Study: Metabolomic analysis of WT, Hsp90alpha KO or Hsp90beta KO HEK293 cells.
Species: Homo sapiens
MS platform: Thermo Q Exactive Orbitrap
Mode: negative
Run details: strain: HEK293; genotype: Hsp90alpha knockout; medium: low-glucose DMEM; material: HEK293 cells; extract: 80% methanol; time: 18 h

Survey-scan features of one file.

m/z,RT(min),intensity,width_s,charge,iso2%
197.155,2.16,3.3e4,28,-,-
229.144,2.18,1.7e5,13,-,-
193.090,2.18,1.3e5,12,-,-
199.077,2.18,1.1e5,19,-,-
265.181,2.20,4.0e4,18,-,-
407.229,2.20,3.3e4,15,-,-
255.010,2.24,8.2e4,12,-,-
119.039,2.24,3.5e4,37,-,-
289.166,2.26,6.9e4,12,-,-
363.203,2.26,6.3e4,16,-,-
393.213,2.29,3.4e4,13,-,-
162.982,2.31,5.4e4,16,-,-
349.187,2.33,9.5e4,16,1,-
319.176,2.33,5.4e4,12,-,-
223.038,2.33,3.3e4,13,-,-
152.884,2.37,7.8e4,160,-,-
144.045,2.42,4.5e4,29,-,-
305.161,2.44,1.5e5,16,1,-
136.892,2.44,5.0e4,8,-,-
335.171,2.50,3.6e4,15,-,-
150.887,2.57,8.6e4,150,-,-
250.835,2.57,3.3e4,127,-,-
208.845,2.59,3.6e4,140,-,-
177.906,2.62,3.7e4,123,-,-
150.002,2.64,2.9e5,26,-,-
202.091,2.64,3.4e4,12,-,-
291.145,2.66,1.1e5,16,-,-
261.134,2.68,5.5e4,17,-,-
174.056,2.70,4.5e4,22,-,-
498.290,2.70,3.4e4,21,-,-
187.007,2.75,4.6e4,16,-,-
239.033,2.77,6.5e4,17,-,-
221.118,2.79,1.8e5,16,1,-
268.801,2.79,3.4e4,53,-,-
247.119,2.84,1.8e5,12,-,-
210.842,2.84,4.4e4,75,-,-
301.107,2.86,1.2e5,15,-,-
265.131,2.86,9.2e4,13,-,-
211.134,2.86,7.5e4,20,-,-
235.120,2.88,1.8e5,13,1,-
